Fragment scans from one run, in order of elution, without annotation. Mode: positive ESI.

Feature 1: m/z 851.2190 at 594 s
545.756;0.019, 546.761;0.205, 547.766;0.220, 548.772;0.153, 549.778;0.075,
550.782;0.010, 578.816;0.005, 609.867;0.009, 610.871;0.151, 611.878;0.123,
612.884;0.054, 613.891;0.016, 731.429;0.006, 799.628;0.006, 800.625;0.005,
815.662;0.009, 816.666;0.011, 851.221;1.000

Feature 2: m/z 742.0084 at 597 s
576.846;0.010, 577.852;0.251, 659.930;0.115, 742.008;1.000

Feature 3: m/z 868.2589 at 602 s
562.778;0.015, 562.805;0.008, 563.794;0.223, 564.801;0.199, 565.807;0.088,
566.808;0.015, 610.882;0.010, 611.879;0.152, 612.883;0.096, 613.889;0.029,
868.256;1.000

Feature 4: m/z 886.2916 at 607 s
580.825;0.065, 581.835;0.652, 582.836;0.066, 612.885;0.029, 613.891;0.363,
614.895;0.028, 886.294;1.000

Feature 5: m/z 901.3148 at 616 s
595.850;0.027, 596.856;0.406, 597.862;0.224, 598.865;0.017, 611.879;0.013,
612.885;0.209, 613.891;0.103, 901.315;1.000

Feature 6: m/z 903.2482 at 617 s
596.856;0.051, 597.863;0.514, 598.866;1.000, 599.866;0.044, 613.892;0.279,
614.896;0.493, 903.252;0.648

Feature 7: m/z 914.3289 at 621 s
608.860;0.049, 609.867;0.451, 610.873;0.468, 611.879;0.366, 612.886;0.226,
613.891;0.112, 614.895;0.014, 914.326;1.000

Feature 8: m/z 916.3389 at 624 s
610.873;0.088, 611.879;0.664, 612.885;0.607, 613.891;0.282, 614.895;0.037,
916.337;1.000

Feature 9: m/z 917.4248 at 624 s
611.879;0.198, 612.884;1.000, 613.891;0.743, 614.895;0.126, 914.411;0.021

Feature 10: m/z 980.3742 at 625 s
88.113;0.094, 281.053;0.051, 341.013;0.024, 355.062;0.029, 355.078;0.023,
429.088;0.045, 429.101;0.020, 503.106;0.022, 503.117;0.039, 919.313;0.040,
920.266;0.053, 920.295;0.086, 921.258;0.050, 921.288;0.144, 921.332;0.030,
922.306;1.000, 944.817;0.050, 945.857;0.060, 963.713;0.044, 963.764;0.030,
980.368;0.591

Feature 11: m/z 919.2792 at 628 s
612.884;0.034, 613.888;0.562, 614.894;1.000, 615.898;0.059, 919.270;0.341

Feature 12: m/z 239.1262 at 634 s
59.053;0.120, 77.040;0.243, 80.950;0.363, 84.083;0.243, 98.978;0.060,
102.087;0.097, 102.132;0.110, 105.034;0.475, 110.023;0.025, 113.028;0.077,
116.145;0.123, 127.051;0.272, 143.055;0.058, 152.066;0.119, 154.085;0.105,
155.046;0.165, 155.081;0.105, 156.028;0.045, 163.076;1.000, 169.098;0.031,
170.079;0.346, 180.975;0.211, 180.983;0.097, 197.097;0.524, 197.130;0.051,
221.109;0.036, 221.167;0.108, 222.156;0.251

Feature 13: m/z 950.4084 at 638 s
612.888;0.021, 613.893;0.238, 614.895;0.021, 644.942;0.041, 645.949;0.467,
646.954;0.045, 950.411;1.000

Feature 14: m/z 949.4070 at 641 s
611.886;0.013, 612.885;0.133, 613.889;0.077, 643.938;0.022, 644.941;0.307,
645.950;0.145, 646.946;0.014, 743.460;0.008, 913.416;0.014, 949.402;1.000

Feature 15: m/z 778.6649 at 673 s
116.144;0.095, 193.016;0.031, 221.047;0.177, 237.044;0.033, 461.295;0.060,
473.330;0.309, 489.324;0.032, 491.339;0.027, 579.529;0.036, 713.576;0.037,
725.611;0.109, 731.591;0.030, 743.621;1.000, 760.643;0.025, 761.632;0.120,
778.656;0.901

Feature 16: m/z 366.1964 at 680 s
88.113;0.385, 201.047;0.115, 223.112;0.046, 261.997;0.020, 263.021;0.040,
279.093;1.000, 314.925;0.040, 331.958;0.025, 366.199;0.291

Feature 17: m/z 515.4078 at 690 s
55.021;0.049, 88.113;0.049, 89.007;0.031, 102.130;0.019, 115.020;0.043,
116.142;0.020, 143.016;0.258, 161.023;0.060, 329.215;0.378, 413.271;0.029,
414.264;0.068, 437.216;0.391, 455.222;0.743, 515.412;1.000

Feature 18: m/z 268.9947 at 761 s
104.993;0.673, 128.952;0.061, 148.941;0.037, 167.970;0.040, 186.996;0.919,
251.970;1.000, 268.999;0.939

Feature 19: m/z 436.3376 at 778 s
57.078;0.013, 71.088;0.019, 88.112;0.052, 105.032;0.018, 149.024;0.593,
167.034;0.078, 169.907;0.023, 213.930;0.072, 261.145;0.043, 263.059;0.036,
263.065;0.014, 271.973;0.099, 279.156;0.086, 279.174;0.022, 287.899;0.023,
297.919;0.031, 391.285;0.542, 419.317;0.073, 436.341;1.000

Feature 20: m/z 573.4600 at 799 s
59.063;0.178, 252.980;0.006, 453.179;0.007, 513.172;0.016, 513.181;0.040,
513.253;0.024, 573.465;1.000

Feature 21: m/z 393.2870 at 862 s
71.087;0.038, 113.133;0.019, 114.137;0.021, 121.030;0.025, 149.023;0.733,
150.027;0.691, 151.028;0.397, 167.035;0.073, 168.037;0.081, 169.036;0.060,
255.901;0.032, 262.150;0.024, 271.939;0.047, 272.943;0.083, 272.957;0.033,
280.165;0.040, 281.163;0.059, 287.895;0.025, 297.918;0.127, 314.936;0.040,
315.011;0.062, 315.928;0.102, 332.952;0.119, 332.974;0.039, 333.026;0.100,
349.005;0.019, 374.947;0.019, 393.292;1.000

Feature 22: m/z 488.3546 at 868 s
57.072;0.019, 88.115;0.024, 89.062;0.018, 121.064;0.007, 133.085;0.059,
165.092;0.049, 277.212;0.021, 359.208;0.109, 429.227;0.066, 429.245;0.013,
471.340;0.286, 488.355;1.000

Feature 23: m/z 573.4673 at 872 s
59.063;0.220, 453.183;0.030, 490.282;0.008, 513.182;0.079, 573.464;1.000

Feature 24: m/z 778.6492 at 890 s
116.144;0.068, 193.016;0.038, 209.012;0.021, 221.047;0.193, 237.041;0.030,
461.293;0.064, 473.331;0.328, 489.328;0.028, 579.532;0.049, 713.574;0.058,
725.611;0.085, 743.624;1.000, 761.609;0.021, 761.636;0.064, 778.657;0.843

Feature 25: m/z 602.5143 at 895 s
88.076;0.016, 88.114;0.563, 555.261;0.025, 602.517;1.000

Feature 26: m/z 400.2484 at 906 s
74.098;0.097, 88.113;1.000, 220.919;0.046, 257.969;0.021, 279.933;0.081,
338.965;0.064, 339.969;0.168, 339.986;0.064, 383.218;0.020, 383.278;0.035,
400.250;0.571

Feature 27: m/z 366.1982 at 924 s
88.113;0.451, 201.046;0.117, 223.108;0.035, 263.018;0.040, 279.094;1.000,
282.182;0.021, 296.914;0.029, 331.254;0.034, 366.199;0.245

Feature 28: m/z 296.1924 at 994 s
59.058;0.038, 74.932;0.036, 84.082;0.042, 87.046;0.033, 88.076;0.082,
88.112;0.033, 98.974;0.042, 98.985;0.028, 121.030;0.031, 134.989;0.049,
149.023;1.000, 159.035;0.071, 166.007;0.221, 170.054;0.046, 175.960;0.037,
176.016;0.046, 184.019;0.219, 195.077;0.049, 195.115;0.029, 205.082;0.120,
209.166;0.051, 213.119;0.031, 235.900;0.054, 235.999;0.054, 240.083;0.125,
254.113;0.033, 254.155;0.117, 279.163;0.269

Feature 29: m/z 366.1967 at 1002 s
88.114;0.396, 201.047;0.113, 262.000;0.039, 263.016;0.044, 279.093;1.000,
296.914;0.039, 314.930;0.026, 324.181;0.033, 331.954;0.021, 366.199;0.332

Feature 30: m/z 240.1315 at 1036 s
84.081;0.034, 85.040;0.285, 103.041;0.015, 105.034;0.015, 114.030;0.016,
127.087;0.583, 149.024;0.090, 156.079;0.025, 157.975;0.043, 162.004;0.025,
177.057;0.026, 179.995;0.039, 180.978;0.726, 195.124;0.027, 198.088;0.038,
198.121;0.035, 198.951;0.035, 223.116;0.059, 240.135;1.000

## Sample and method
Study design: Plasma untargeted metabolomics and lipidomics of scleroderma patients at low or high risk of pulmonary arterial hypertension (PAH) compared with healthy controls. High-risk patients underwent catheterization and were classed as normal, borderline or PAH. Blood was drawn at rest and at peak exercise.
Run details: method: reversed-phase LC-MS, positive mode, QTOF; material: lipid standards; run type: standard
Study: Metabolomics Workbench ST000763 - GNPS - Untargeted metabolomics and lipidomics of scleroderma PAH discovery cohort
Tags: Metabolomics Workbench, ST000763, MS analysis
